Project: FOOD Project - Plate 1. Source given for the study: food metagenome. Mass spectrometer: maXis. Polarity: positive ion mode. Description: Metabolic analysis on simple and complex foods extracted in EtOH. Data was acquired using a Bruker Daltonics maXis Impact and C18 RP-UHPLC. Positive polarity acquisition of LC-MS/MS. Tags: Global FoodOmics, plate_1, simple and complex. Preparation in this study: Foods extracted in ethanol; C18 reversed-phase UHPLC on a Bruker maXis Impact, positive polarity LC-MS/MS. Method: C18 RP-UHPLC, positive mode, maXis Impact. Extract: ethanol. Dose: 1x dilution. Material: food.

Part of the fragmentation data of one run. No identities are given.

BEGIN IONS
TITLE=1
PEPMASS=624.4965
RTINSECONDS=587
319.2248 5
477.9916 5
540.0068 11
558.0184 3
622.0292 100
624.4976 35
END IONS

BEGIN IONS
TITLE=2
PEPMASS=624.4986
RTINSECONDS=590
344.2567 6
477.9894 5
540.0070 10
558.0156 3
622.0291 100
624.4969 58
END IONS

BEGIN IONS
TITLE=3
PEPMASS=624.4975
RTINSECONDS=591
344.2559 5
477.9883 4
540.0065 10
558.0158 3
622.0293 100
624.4977 37
END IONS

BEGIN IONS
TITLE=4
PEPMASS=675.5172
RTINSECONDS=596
184.0718 5
335.2186 2
337.2756 3
339.2507 8
395.2784 7
583.3989 4
584.3971 11
585.4044 4
654.4754 3
672.4992 6
672.6200 4
673.5011 42
673.6249 3
675.5178 100
END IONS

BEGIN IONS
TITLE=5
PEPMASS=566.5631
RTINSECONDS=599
170.1538 8
184.1695 56
185.1718 8
281.2954 6
282.2807 32
283.2819 7
299.3065 9
300.2912 4
309.3270 6
310.3118 36
311.3121 7
327.3386 8
366.3716 7
566.5624 100
END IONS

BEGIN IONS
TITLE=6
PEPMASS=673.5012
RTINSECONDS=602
163.0380 2
279.2346 3
321.2386 2
335.2226 4
337.2350 7
338.2444 2
339.2896 8
340.2954 2
353.2691 4
391.2466 2
393.2633 5
617.5139 3
671.4847 18
673.5026 100
END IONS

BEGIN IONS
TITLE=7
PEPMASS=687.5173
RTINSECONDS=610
337.2749 2
338.2736 1
339.2824 1
351.2509 11
352.2537 2
353.2734 1
407.2766 5
408.2830 1
547.4698 1
548.4754 1
655.4874 1
685.4412 1
685.5051 5
687.5163 100
END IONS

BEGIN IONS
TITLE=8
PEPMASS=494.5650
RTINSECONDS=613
184.0734 25
494.5654 100
END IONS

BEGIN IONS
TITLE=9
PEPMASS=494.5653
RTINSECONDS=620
104.1071 4
184.0724 13
187.0352 3
478.4951 2
492.5145 2
494.5672 100
END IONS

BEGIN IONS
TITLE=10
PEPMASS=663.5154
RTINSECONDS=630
175.1308 3
349.2367 4
351.2487 14
407.2761 6
661.5049 14
663.5172 100
END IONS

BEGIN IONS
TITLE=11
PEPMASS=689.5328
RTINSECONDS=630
99.0791 2
108.0850 2
117.0904 3
175.1300 2
353.2649 5
395.7293 2
424.2539 2
482.7997 2
511.3244 2
593.3513 3
605.4119 2
687.4608 10
687.8032 8
689.5329 100
END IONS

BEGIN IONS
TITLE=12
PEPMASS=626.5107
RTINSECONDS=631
277.2139 5
313.2789 6
317.2095 43
321.2373 19
373.2321 17
374.2373 9
541.0092 6
623.0317 64
623.4564 6
624.0320 20
624.0895 51
624.4227 66
624.7589 38
626.5110 100
END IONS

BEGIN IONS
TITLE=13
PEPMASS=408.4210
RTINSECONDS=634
128.1445 2
156.1387 19
157.1438 2
324.3280 2
408.4209 100
END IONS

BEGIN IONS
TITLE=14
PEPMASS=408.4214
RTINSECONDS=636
156.1387 19
157.1394 4
380.4215 3
408.4201 100
END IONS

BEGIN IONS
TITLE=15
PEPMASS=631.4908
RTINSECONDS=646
313.2789 2
319.2226 8
320.2272 4
339.2932 1
353.2690 2
375.2507 7
376.2485 2
628.7642 2
629.1054 2
629.4164 1
631.4904 100
END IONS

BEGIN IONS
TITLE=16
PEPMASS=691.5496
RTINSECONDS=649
353.2708 2
691.5492 100
END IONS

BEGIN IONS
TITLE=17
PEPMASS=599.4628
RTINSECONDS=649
599.3836 4
599.4634 100
END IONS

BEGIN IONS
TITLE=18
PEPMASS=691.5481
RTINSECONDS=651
353.2631 11
409.2985 4
691.5489 100
END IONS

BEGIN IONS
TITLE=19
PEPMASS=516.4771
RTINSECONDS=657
103.0539 4
121.0644 100
122.0672 18
138.0907 34
139.0949 6
184.0742 7
265.2537 6
310.2701 4
516.4730 52
END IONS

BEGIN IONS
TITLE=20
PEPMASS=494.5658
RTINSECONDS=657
184.0728 10
242.2879 3
494.5651 100
END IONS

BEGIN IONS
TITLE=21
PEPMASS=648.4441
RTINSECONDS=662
175.1315 5
389.2530 7
447.2891 9
496.3308 5
505.3336 10
524.3478 5
563.3743 8
564.3867 5
648.4423 100
END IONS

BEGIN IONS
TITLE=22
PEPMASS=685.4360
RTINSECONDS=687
553.3360 3
685.4380 100
END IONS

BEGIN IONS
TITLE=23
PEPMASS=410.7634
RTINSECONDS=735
86.0962 9
125.0007 9
163.0153 16
184.0727 8
198.9670 5
216.9773 4
319.1943 22
320.1983 4
337.2054 100
338.2094 22
339.2184 14
355.2148 13
356.2188 4
357.2323 5
END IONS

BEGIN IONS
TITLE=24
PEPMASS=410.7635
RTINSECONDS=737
86.0961 11
125.0002 11
163.0157 18
184.0734 10
198.9693 4
216.9783 5
319.1939 22
321.2104 4
337.2056 100
338.2073 22
339.2180 18
355.2158 17
356.2183 4
357.2319 5
END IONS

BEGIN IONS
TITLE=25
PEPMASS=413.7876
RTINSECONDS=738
86.0966 26
124.9993 22
163.0159 21
184.0717 10
319.1939 20
337.2051 100
338.2075 42
339.2214 61
340.2254 15
341.2333 11
355.2196 20
357.2318 25
358.2355 8
359.2474 10
END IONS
